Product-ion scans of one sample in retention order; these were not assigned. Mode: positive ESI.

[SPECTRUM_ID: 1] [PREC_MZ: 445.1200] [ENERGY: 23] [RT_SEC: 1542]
mz & RelativeIntensity \\
228.9597 & 1.000 \\
228.9744 & 0.881 \\
202.0893 & 0.697 \\
261.1050 & 0.466 \\
68.9055 & 0.459 \\
56.0531 & 0.421 \\
308.0063 & 0.408 \\
56.9874 & 0.406 \\
419.1873 & 0.394 \\
//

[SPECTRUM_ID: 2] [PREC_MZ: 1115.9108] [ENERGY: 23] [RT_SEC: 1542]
mz & RelativeIntensity \\
318.6133 & 1.000 \\
386.8618 & 0.999 \\
183.5140 & 0.960 \\
155.4297 & 0.848 \\
217.7845 & 0.819 \\
187.1498 & 0.812 \\
//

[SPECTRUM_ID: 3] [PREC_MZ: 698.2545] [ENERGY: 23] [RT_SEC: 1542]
mz & RelativeIntensity \\
202.0893 & 1.000 \\
369.1213 & 0.820 \\
221.0854 & 0.663 \\
515.0270 & 0.572 \\
239.0953 & 0.563 \\
423.2716 & 0.550 \\
217.1491 & 0.485 \\
//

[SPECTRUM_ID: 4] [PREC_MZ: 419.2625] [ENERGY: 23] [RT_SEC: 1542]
mz & RelativeIntensity \\
228.9682 & 1.000 \\
69.7324 & 0.494 \\
57.8075 & 0.452 \\
55.0525 & 0.444 \\
107.3690 & 0.443 \\
144.3051 & 0.440 \\
147.2870 & 0.432 \\
322.3585 & 0.424 \\
101.1529 & 0.422 \\
125.2938 & 0.421 \\
97.2169 & 0.416 \\
94.7347 & 0.403 \\
74.5702 & 0.381 \\
101.5549 & 0.372 \\
//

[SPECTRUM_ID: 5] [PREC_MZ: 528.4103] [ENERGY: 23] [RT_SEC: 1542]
mz & RelativeIntensity \\
202.0894 & 1.000 \\
259.9095 & 0.741 \\
333.0712 & 0.726 \\
98.0462 & 0.721 \\
519.8031 & 0.691 \\
296.3352 & 0.669 \\
395.3663 & 0.665 \\
56.9720 & 0.619 \\
//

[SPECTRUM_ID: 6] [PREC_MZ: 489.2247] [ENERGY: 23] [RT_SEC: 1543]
mz & RelativeIntensity \\
489.2249 & 1.000 \\
207.7554 & 0.055 \\
77.9796 & 0.053 \\
271.9413 & 0.053 \\
172.9685 & 0.052 \\
356.7907 & 0.051 \\
67.0762 & 0.051 \\
101.1084 & 0.049 \\
223.1794 & 0.048 \\
51.9943 & 0.048 \\
210.1752 & 0.048 \\
107.9733 & 0.048 \\
101.0255 & 0.044 \\
//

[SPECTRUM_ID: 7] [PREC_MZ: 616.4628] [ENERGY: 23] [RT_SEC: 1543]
mz & RelativeIntensity \\
228.9588 & 1.000 \\
228.9744 & 0.604 \\
170.1337 & 0.288 \\
595.0078 & 0.286 \\
229.2122 & 0.281 \\
186.2275 & 0.269 \\
512.3146 & 0.255 \\
238.9043 & 0.253 \\
95.9648 & 0.250 \\
368.7385 & 0.248 \\
//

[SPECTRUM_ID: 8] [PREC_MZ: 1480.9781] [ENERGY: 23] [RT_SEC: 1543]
mz & RelativeIntensity \\
202.0893 & 1.000 \\
1081.3613 & 0.802 \\
548.7496 & 0.669 \\
393.8518 & 0.658 \\
282.1434 & 0.616 \\
//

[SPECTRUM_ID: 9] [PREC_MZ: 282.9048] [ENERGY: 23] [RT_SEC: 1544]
mz & RelativeIntensity \\
228.9675 & 1.000 \\
106.9764 & 0.789 \\
84.0168 & 0.696 \\
114.0390 & 0.688 \\
277.0055 & 0.672 \\
99.8508 & 0.657 \\
108.9709 & 0.618 \\
//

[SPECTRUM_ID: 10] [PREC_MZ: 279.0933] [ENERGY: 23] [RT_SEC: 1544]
mz & RelativeIntensity \\
279.0931 & 1.000 \\
216.1840 & 0.075 \\
85.9020 & 0.069 \\
115.0051 & 0.064 \\
63.9914 & 0.060 \\
//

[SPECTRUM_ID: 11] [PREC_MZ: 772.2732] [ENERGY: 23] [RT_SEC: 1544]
mz & RelativeIntensity \\
203.0853 & 1.000 \\
80.9479 & 0.229 \\
280.7485 & 0.227 \\
634.2975 & 0.216 \\
326.1188 & 0.214 \\
562.8596 & 0.213 \\
234.1481 & 0.207 \\
254.1004 & 0.195 \\
//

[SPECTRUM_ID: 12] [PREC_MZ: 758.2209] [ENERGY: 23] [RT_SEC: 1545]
mz & RelativeIntensity \\
299.0616 & 1.000 \\
429.0878 & 0.695 \\
503.1077 & 0.625 \\
355.0696 & 0.498 \\
415.0366 & 0.430 \\
359.0285 & 0.394 \\
281.0505 & 0.382 \\
239.0943 & 0.282 \\
225.0433 & 0.142 \\
221.0842 & 0.133 \\
167.0558 & 0.130 \\
149.0449 & 0.126 \\
299.0818 & 0.090 \\
228.9642 & 0.077 \\
341.0182 & 0.072 \\
235.2760 & 0.065 \\
313.1137 & 0.062 \\
116.8516 & 0.062 \\
//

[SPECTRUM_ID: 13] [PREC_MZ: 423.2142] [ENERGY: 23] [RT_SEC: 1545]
mz & RelativeIntensity \\
423.2140 & 1.000 \\
228.9675 & 0.089 \\
394.9311 & 0.060 \\
307.0020 & 0.047 \\
51.0542 & 0.047 \\
//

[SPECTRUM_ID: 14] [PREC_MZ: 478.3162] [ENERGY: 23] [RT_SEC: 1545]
mz & RelativeIntensity \\
228.9686 & 1.000 \\
86.2930 & 0.950 \\
98.7483 & 0.887 \\
336.6415 & 0.880 \\
53.8690 & 0.850 \\
104.2058 & 0.795 \\
250.9394 & 0.783 \\
145.7093 & 0.740 \\
//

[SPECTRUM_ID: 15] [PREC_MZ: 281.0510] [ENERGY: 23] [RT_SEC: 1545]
mz & RelativeIntensity \\
202.0893 & 1.000 \\
281.0517 & 0.866 \\
108.9484 & 0.485 \\
//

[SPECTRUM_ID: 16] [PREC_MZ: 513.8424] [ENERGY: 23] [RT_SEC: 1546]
mz & RelativeIntensity \\
75.4389 & 1.000 \\
105.7072 & 0.988 \\
74.2208 & 0.900 \\
333.7022 & 0.896 \\
57.4910 & 0.872 \\
158.2861 & 0.872 \\
106.2674 & 0.838 \\
59.3202 & 0.834 \\
106.7108 & 0.833 \\
177.4801 & 0.817 \\
//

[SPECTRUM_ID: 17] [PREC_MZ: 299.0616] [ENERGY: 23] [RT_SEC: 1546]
mz & RelativeIntensity \\
225.1276 & 1.000 \\
299.0613 & 0.585 \\
273.0428 & 0.504 \\
219.8636 & 0.457 \\
//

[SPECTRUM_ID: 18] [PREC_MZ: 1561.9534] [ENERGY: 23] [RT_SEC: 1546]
mz & RelativeIntensity \\
202.0778 & 1.000 \\
177.9524 & 0.232 \\
482.4023 & 0.225 \\
338.7241 & 0.207 \\
395.2114 & 0.204 \\
469.4909 & 0.200 \\
//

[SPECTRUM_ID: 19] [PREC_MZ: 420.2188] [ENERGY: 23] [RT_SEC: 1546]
mz & RelativeIntensity \\
202.0780 & 1.000 \\
88.9782 & 0.268 \\
283.3806 & 0.211 \\
74.6647 & 0.205 \\
92.4807 & 0.203 \\
51.1451 & 0.199 \\
61.3621 & 0.197 \\
87.0121 & 0.197 \\
64.2905 & 0.194 \\
//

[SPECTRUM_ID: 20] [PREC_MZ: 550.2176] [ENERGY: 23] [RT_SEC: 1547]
mz & RelativeIntensity \\
202.0776 & 1.000 \\
228.9614 & 0.426 \\
531.3704 & 0.237 \\
252.9877 & 0.227 \\
125.1004 & 0.226 \\
210.7863 & 0.216 \\
99.0086 & 0.215 \\
227.9345 & 0.213 \\
60.0089 & 0.209 \\
524.2312 & 0.204 \\
364.1108 & 0.199 \\
//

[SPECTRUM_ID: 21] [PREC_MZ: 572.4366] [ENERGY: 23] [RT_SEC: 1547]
mz & RelativeIntensity \\
202.0778 & 1.000 \\
552.2286 & 0.257 \\
260.0571 & 0.207 \\
194.1092 & 0.177 \\
//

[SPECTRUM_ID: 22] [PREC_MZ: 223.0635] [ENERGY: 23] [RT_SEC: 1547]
mz & RelativeIntensity \\
223.0638 & 1.000 \\
85.0108 & 0.163 \\
72.0877 & 0.148 \\
99.0287 & 0.138 \\
64.0741 & 0.130 \\
//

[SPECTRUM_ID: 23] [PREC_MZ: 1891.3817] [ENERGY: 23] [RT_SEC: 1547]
mz & RelativeIntensity \\
202.0778 & 1.000 \\
1122.3229 & 0.242 \\
558.7390 & 0.198 \\
245.7815 & 0.187 \\
489.9765 & 0.166 \\
154.9259 & 0.164 \\
402.1019 & 0.160 \\
435.1709 & 0.156 \\
239.2020 & 0.152 \\
//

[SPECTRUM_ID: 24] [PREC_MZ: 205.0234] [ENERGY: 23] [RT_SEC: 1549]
mz & RelativeIntensity \\
205.0232 & 1.000 \\
88.9782 & 0.174 \\
130.0493 & 0.073 \\
//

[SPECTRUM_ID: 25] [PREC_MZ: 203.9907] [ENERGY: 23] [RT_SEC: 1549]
mz & RelativeIntensity \\
203.9906 & 1.000 \\
119.9960 & 0.116 \\
67.9602 & 0.111 \\
//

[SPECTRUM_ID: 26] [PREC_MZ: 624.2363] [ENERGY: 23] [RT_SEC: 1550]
mz & RelativeIntensity \\
203.0864 & 1.000 \\
308.8517 & 0.173 \\
554.7951 & 0.166 \\
264.8939 & 0.154 \\
84.0068 & 0.153 \\
//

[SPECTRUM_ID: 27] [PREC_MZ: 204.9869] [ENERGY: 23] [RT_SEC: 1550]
mz & RelativeIntensity \\
204.9870 & 1.000 \\
88.9784 & 0.120 \\
48.0252 & 0.112 \\
141.8306 & 0.107 \\
94.0922 & 0.096 \\
68.0415 & 0.089 \\
80.0292 & 0.085 \\
//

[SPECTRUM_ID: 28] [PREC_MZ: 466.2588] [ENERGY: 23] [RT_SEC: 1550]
mz & RelativeIntensity \\
341.7571 & 1.000 \\
110.8479 & 0.937 \\
204.8168 & 0.907 \\
231.8406 & 0.891 \\
307.0187 & 0.886 \\
226.9346 & 0.787 \\
238.1903 & 0.756 \\
//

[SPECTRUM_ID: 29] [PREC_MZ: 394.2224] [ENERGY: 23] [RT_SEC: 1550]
mz & RelativeIntensity \\
228.9662 & 1.000 \\
110.1309 & 0.697 \\
357.8439 & 0.633 \\
105.9629 & 0.611 \\
//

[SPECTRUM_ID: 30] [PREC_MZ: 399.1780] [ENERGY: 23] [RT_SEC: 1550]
mz & RelativeIntensity \\
399.1776 & 1.000 \\
228.9669 & 0.052 \\
317.0832 & 0.025 \\
155.1661 & 0.022 \\
305.6885 & 0.021 \\
142.1460 & 0.021 \\
140.9860 & 0.020 \\
//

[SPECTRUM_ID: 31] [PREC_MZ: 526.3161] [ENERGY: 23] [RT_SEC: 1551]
mz & RelativeIntensity \\
124.1138 & 1.000 \\
198.8358 & 0.937 \\
228.9636 & 0.905 \\
150.1846 & 0.857 \\
129.1027 & 0.839 \\
//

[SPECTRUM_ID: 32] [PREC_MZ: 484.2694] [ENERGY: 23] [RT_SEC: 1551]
mz & RelativeIntensity \\
484.2748 & 1.000 \\
202.0895 & 0.473 \\
228.9701 & 0.370 \\
160.8071 & 0.240 \\
61.9491 & 0.239 \\
//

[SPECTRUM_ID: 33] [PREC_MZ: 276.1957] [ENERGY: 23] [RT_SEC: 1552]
mz & RelativeIntensity \\
276.1968 & 1.000 \\
83.2872 & 0.574 \\
53.7988 & 0.557 \\
229.4389 & 0.555 \\
187.7434 & 0.535 \\
69.5404 & 0.519 \\
69.2351 & 0.511 \\
92.8078 & 0.494 \\
82.1307 & 0.488 \\
//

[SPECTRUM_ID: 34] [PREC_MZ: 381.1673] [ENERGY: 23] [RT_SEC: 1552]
mz & RelativeIntensity \\
381.1669 & 1.000 \\
202.0894 & 0.096 \\
228.9704 & 0.094 \\
123.0178 & 0.063 \\
336.1682 & 0.053 \\
95.0404 & 0.053 \\
//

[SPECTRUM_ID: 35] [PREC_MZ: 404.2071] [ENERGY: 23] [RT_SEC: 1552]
mz & RelativeIntensity \\
228.9678 & 1.000 \\
144.0627 & 0.923 \\
80.0393 & 0.916 \\
88.9780 & 0.902 \\
329.3180 & 0.846 \\
147.9799 & 0.836 \\
190.1013 & 0.826 \\
168.1106 & 0.820 \\
106.9640 & 0.786 \\
353.3510 & 0.783 \\
382.1171 & 0.772 \\
//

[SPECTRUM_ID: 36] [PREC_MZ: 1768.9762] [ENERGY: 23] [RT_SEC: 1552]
mz & RelativeIntensity \\
196.7766 & 1.000 \\
1079.2003 & 0.947 \\
454.0651 & 0.943 \\
1081.9263 & 0.942 \\
319.4465 & 0.861 \\
168.3963 & 0.855 \\
//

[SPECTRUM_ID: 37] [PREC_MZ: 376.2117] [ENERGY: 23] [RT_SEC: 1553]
mz & RelativeIntensity \\
228.9620 & 1.000 \\
50.9532 & 0.510 \\
102.0715 & 0.473 \\
165.1168 & 0.451 \\
107.9106 & 0.395 \\
//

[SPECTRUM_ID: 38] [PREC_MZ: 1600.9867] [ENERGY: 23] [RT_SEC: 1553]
mz & RelativeIntensity \\
228.9663 & 1.000 \\
202.0892 & 0.244 \\
496.7556 & 0.183 \\
1500.1675 & 0.178 \\
421.7899 & 0.159 \\
743.8749 & 0.151 \\
164.6273 & 0.149 \\
151.1816 & 0.145 \\
343.6179 & 0.143 \\
164.1828 & 0.143 \\
//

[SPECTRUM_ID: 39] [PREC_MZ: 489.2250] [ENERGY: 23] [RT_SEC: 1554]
mz & RelativeIntensity \\
489.2247 & 1.000 \\
228.9711 & 0.101 \\
228.9581 & 0.064 \\
209.1624 & 0.061 \\
235.2422 & 0.055 \\
487.0509 & 0.054 \\
55.9178 & 0.052 \\
414.2840 & 0.050 \\
//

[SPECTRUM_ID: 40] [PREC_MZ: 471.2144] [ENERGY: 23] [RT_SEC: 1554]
mz & RelativeIntensity \\
471.2134 & 1.000 \\
202.0893 & 0.318 \\
138.9870 & 0.184 \\
96.8589 & 0.175 \\
323.1769 & 0.170 \\
247.8164 & 0.165 \\
81.8964 & 0.163 \\
140.1751 & 0.158 \\
//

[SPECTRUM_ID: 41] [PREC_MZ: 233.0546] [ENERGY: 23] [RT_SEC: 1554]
mz & RelativeIntensity \\
233.0540 & 1.000 \\
228.9712 & 0.714 \\
228.9558 & 0.277 \\
73.0123 & 0.134 \\
//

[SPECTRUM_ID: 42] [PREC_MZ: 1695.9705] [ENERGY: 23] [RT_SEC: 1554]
mz & RelativeIntensity \\
202.0893 & 1.000 \\
170.6461 & 0.635 \\
176.4774 & 0.608 \\
1013.4340 & 0.607 \\
248.6410 & 0.601 \\
326.6968 & 0.596 \\
963.2838 & 0.576 \\
336.7799 & 0.572 \\
161.3534 & 0.558 \\
186.5128 & 0.557 \\
159.1247 & 0.556 \\
161.6933 & 0.548 \\
//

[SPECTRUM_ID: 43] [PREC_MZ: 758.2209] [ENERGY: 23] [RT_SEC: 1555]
mz & RelativeIntensity \\
299.0616 & 1.000 \\
503.1066 & 0.610 \\
429.0876 & 0.608 \\
415.0364 & 0.447 \\
355.0700 & 0.441 \\
359.0279 & 0.400 \\
281.0509 & 0.340 \\
149.0450 & 0.181 \\
221.0850 & 0.161 \\
341.0187 & 0.149 \\
239.0947 & 0.142 \\
225.0435 & 0.109 \\
202.0893 & 0.089 \\
228.9647 & 0.077 \\
618.0973 & 0.064 \\
88.9780 & 0.064 \\
756.2079 & 0.060 \\
504.1044 & 0.056 \\
//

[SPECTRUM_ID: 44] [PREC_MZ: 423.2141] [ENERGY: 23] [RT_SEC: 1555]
mz & RelativeIntensity \\
423.2136 & 1.000 \\
228.9678 & 0.131 \\
202.0893 & 0.096 \\
52.0217 & 0.057 \\
268.7238 & 0.051 \\
//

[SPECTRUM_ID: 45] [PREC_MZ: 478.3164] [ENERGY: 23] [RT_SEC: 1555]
mz & RelativeIntensity \\
100.8613 & 1.000 \\
151.8934 & 0.916 \\
87.0255 & 0.857 \\
272.8360 & 0.813 \\
//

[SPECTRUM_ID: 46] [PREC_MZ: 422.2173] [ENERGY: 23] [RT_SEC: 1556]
mz & RelativeIntensity \\
202.0893 & 1.000 \\
142.1229 & 0.656 \\
96.6612 & 0.648 \\
122.8063 & 0.629 \\
184.2525 & 0.568 \\
253.4447 & 0.563 \\
385.5289 & 0.562 \\
81.1695 & 0.560 \\
112.8711 & 0.545 \\
92.1387 & 0.517 \\
68.2424 & 0.493 \\
70.7294 & 0.489 \\
//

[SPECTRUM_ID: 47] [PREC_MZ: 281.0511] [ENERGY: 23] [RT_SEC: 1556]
mz & RelativeIntensity \\
228.9736 & 1.000 \\
228.9573 & 0.739 \\
281.0512 & 0.568 \\
202.0894 & 0.429 \\
112.8622 & 0.225 \\
141.8762 & 0.218 \\
//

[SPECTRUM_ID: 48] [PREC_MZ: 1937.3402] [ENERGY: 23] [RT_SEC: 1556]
mz & RelativeIntensity \\
202.0892 & 1.000 \\
188.1876 & 0.744 \\
150.3210 & 0.680 \\
377.7287 & 0.592 \\
246.9724 & 0.579 \\
182.5807 & 0.570 \\
201.3053 & 0.544 \\
304.0776 & 0.507 \\
//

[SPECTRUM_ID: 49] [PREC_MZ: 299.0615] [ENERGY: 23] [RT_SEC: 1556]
mz & RelativeIntensity \\
228.9656 & 1.000 \\
225.1278 & 0.890 \\
299.0618 & 0.609 \\
//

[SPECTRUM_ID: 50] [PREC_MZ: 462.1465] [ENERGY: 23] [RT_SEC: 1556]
mz & RelativeIntensity \\
81.9246 & 1.000 \\
373.2810 & 0.917 \\
417.6616 & 0.913 \\
310.1194 & 0.889 \\
177.9281 & 0.881 \\
//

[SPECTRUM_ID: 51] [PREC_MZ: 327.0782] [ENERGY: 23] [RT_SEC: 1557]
mz & RelativeIntensity \\
327.0779 & 1.000 \\
202.0659 & 0.531 \\
202.0893 & 0.458 \\
228.9674 & 0.329 \\
97.0555 & 0.250 \\
77.9026 & 0.239 \\
60.0594 & 0.225 \\
66.0602 & 0.224 \\
179.1725 & 0.206 \\
86.9102 & 0.200 \\
//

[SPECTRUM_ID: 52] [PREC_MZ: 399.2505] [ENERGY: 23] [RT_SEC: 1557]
mz & RelativeIntensity \\
77.0084 & 1.000 \\
173.1847 & 0.816 \\
312.7860 & 0.813 \\
328.2987 & 0.813 \\
92.8968 & 0.789 \\
77.9502 & 0.727 \\
//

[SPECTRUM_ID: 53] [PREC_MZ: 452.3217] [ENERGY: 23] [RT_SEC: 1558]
mz & RelativeIntensity \\
202.0893 & 1.000 \\
228.9612 & 0.755 \\
62.0785 & 0.622 \\
300.9645 & 0.610 \\
429.4535 & 0.605 \\
184.1210 & 0.583 \\
412.1468 & 0.579 \\
340.7702 & 0.535 \\
360.1069 & 0.516 \\
134.9866 & 0.503 \\
//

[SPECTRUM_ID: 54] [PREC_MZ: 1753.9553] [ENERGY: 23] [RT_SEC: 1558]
mz & RelativeIntensity \\
706.6879 & 1.000 \\
228.9597 & 0.999 \\
317.3342 & 0.971 \\
561.7701 & 0.938 \\
178.5122 & 0.877 \\
532.8212 & 0.867 \\
230.1265 & 0.850 \\
//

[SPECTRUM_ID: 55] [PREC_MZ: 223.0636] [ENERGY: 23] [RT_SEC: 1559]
mz & RelativeIntensity \\
223.0634 & 1.000 \\
202.0893 & 0.254 \\
137.7667 & 0.146 \\
80.2034 & 0.138 \\
69.2310 & 0.132 \\
106.3048 & 0.126 \\
158.3659 & 0.122 \\
//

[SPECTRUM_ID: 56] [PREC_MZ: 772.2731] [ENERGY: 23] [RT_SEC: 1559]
mz & RelativeIntensity \\
625.4835 & 1.000 \\
295.1017 & 0.754 \\
272.3092 & 0.713 \\
142.0979 & 0.699 \\
//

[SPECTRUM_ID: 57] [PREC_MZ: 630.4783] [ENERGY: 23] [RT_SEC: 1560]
mz & RelativeIntensity \\
228.9666 & 1.000 \\
246.1081 & 0.507 \\
88.9785 & 0.491 \\
104.8700 & 0.473 \\
160.8366 & 0.460 \\
//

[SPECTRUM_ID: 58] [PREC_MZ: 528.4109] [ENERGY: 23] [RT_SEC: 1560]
mz & RelativeIntensity \\
228.9615 & 1.000 \\
228.9768 & 0.187 \\
76.0675 & 0.167 \\
395.6715 & 0.162 \\
92.0776 & 0.151 \\
480.1897 & 0.149 \\
248.1381 & 0.144 \\
323.6869 & 0.143 \\
63.9280 & 0.140 \\
//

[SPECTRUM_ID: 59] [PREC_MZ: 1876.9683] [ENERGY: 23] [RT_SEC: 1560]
mz & RelativeIntensity \\
202.0892 & 1.000 \\
1555.9614 & 0.744 \\
836.8163 & 0.638 \\
646.9987 & 0.601 \\
914.1794 & 0.585 \\
570.2816 & 0.577 \\
357.5465 & 0.572 \\
257.8490 & 0.550 \\
154.0749 & 0.542 \\
664.0763 & 0.535 \\
//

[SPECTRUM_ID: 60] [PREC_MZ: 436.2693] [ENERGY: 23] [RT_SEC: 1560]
mz & RelativeIntensity \\
228.9656 & 1.000 \\
132.9681 & 0.438 \\
200.9580 & 0.414 \\
406.7160 & 0.409 \\
88.9784 & 0.399 \\
222.8336 & 0.391 \\
76.9138 & 0.380 \\
//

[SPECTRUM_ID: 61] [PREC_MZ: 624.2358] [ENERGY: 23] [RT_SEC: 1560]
mz & RelativeIntensity \\
228.9688 & 1.000 \\
202.0894 & 0.269 \\
295.2588 & 0.167 \\
73.0529 & 0.140 \\
103.8798 & 0.139 \\
77.0847 & 0.137 \\
179.1198 & 0.133 \\
495.5975 & 0.127 \\
164.8622 & 0.124 \\
//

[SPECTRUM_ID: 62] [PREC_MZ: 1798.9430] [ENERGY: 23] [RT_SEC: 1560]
mz & RelativeIntensity \\
882.3068 & 1.000 \\
952.8450 & 0.771 \\
1139.8490 & 0.734 \\
828.7198 & 0.685 \\
410.0243 & 0.672 \\
378.8727 & 0.598 \\
366.7361 & 0.594 \\
//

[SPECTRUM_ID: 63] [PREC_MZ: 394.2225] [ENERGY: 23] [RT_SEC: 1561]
mz & RelativeIntensity \\
228.9631 & 1.000 \\
70.9787 & 0.774 \\
353.9437 & 0.760 \\
338.8135 & 0.702 \\
88.9781 & 0.661 \\
172.1851 & 0.661 \\
251.8517 & 0.640 \\
300.9508 & 0.572 \\
//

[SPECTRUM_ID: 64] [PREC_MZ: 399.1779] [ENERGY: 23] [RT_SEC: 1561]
mz & RelativeIntensity \\
399.1778 & 1.000 \\
228.9620 & 0.033 \\
228.9737 & 0.029 \\
374.2635 & 0.025 \\
273.7245 & 0.025 \\
53.0213 & 0.022 \\
132.1162 & 0.021 \\
280.2021 & 0.019 \\
//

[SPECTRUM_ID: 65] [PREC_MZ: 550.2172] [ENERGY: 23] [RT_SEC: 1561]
mz & RelativeIntensity \\
202.0774 & 1.000 \\
203.0823 & 0.242 \\
226.7823 & 0.192 \\
465.8285 & 0.190 \\
//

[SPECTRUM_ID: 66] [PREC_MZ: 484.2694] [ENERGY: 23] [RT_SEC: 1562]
mz & RelativeIntensity \\
202.0779 & 1.000 \\
228.9652 & 0.429 \\
484.2760 & 0.392 \\
203.0815 & 0.224 \\
52.9671 & 0.135 \\
162.8063 & 0.118 \\
128.8953 & 0.106 \\
//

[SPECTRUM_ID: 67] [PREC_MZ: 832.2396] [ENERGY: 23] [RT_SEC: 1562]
mz & RelativeIntensity \\
355.0703 & 1.000 \\
202.0775 & 0.666 \\
299.0623 & 0.234 \\
228.9629 & 0.216 \\
239.0954 & 0.207 \\
281.0512 & 0.203 \\
221.0848 & 0.203 \\
429.0890 & 0.144 \\
107.0716 & 0.117 \\
316.0739 & 0.108 \\
425.2763 & 0.101 \\
740.9908 & 0.100 \\
415.0359 & 0.096 \\
125.0018 & 0.095 \\
449.9015 & 0.094 \\
217.8096 & 0.089 \\
158.0340 & 0.083 \\
//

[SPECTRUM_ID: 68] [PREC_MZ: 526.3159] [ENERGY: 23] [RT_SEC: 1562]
mz & RelativeIntensity \\
202.0774 & 1.000 \\
228.9697 & 0.263 \\
203.0838 & 0.208 \\
291.8801 & 0.197 \\
327.2025 & 0.196 \\
383.0805 & 0.182 \\
430.3015 & 0.168 \\
70.0710 & 0.153 \\
440.2997 & 0.148 \\
//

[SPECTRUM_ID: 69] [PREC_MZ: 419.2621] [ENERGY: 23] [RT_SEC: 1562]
mz & RelativeIntensity \\
202.0780 & 1.000 \\
88.9785 & 0.171 \\
237.7299 & 0.144 \\
267.7496 & 0.140 \\
91.0546 & 0.140 \\
193.7749 & 0.122 \\
//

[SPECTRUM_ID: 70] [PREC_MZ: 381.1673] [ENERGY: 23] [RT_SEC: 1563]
mz & RelativeIntensity \\
381.1675 & 1.000 \\
202.0779 & 0.224 \\
88.9784 & 0.073 \\
203.0824 & 0.070 \\
313.3157 & 0.056 \\
228.9744 & 0.051 \\
//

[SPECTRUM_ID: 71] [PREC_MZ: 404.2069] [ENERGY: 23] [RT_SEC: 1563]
mz & RelativeIntensity \\
202.0784 & 1.000 \\
228.9691 & 0.270 \\
281.7091 & 0.209 \\
273.1214 & 0.201 \\
77.9127 & 0.200 \\
191.9886 & 0.183 \\
126.0460 & 0.177 \\
//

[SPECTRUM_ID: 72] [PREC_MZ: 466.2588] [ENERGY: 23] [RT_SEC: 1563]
mz & RelativeIntensity \\
202.0777 & 1.000 \\
243.1008 & 0.158 \\
312.3426 & 0.155 \\
109.8835 & 0.150 \\
103.0877 & 0.144 \\
309.2482 & 0.143 \\
273.2068 & 0.141 \\
98.0161 & 0.138 \\
293.0068 & 0.135 \\
77.9883 & 0.131 \\
123.9044 & 0.127 \\
139.0562 & 0.125 \\
//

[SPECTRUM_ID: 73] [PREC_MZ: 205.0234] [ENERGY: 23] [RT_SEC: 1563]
mz & RelativeIntensity \\
205.0234 & 1.000 \\
202.0777 & 0.480 \\
88.9782 & 0.144 \\
73.0234 & 0.095 \\
129.9019 & 0.087 \\
164.8612 & 0.087 \\
105.1219 & 0.085 \\
60.9499 & 0.082 \\
105.1057 & 0.081 \\
//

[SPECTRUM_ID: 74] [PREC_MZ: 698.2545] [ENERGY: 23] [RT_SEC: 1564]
mz & RelativeIntensity \\
202.0777 & 1.000 \\
564.0634 & 0.205 \\
369.1202 & 0.189 \\
93.0589 & 0.188 \\
608.9907 & 0.172 \\
97.9305 & 0.160 \\
179.9682 & 0.158 \\
412.4274 & 0.157 \\
674.1008 & 0.146 \\
88.9225 & 0.135 \\
//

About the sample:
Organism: Homo sapiens
Mass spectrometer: Thermo Orbitrap Exploris 240
Time: 48 hours post infection
Strain: HFF-hTERT fibroblasts
Treatment: mock infection
Material: cultured fibroblast cells
Run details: infection status: Uninfected; chromatography: Reversed phase; Phenomenex Kinetex C18 (100 x 2.1mm,2.6um)
Study: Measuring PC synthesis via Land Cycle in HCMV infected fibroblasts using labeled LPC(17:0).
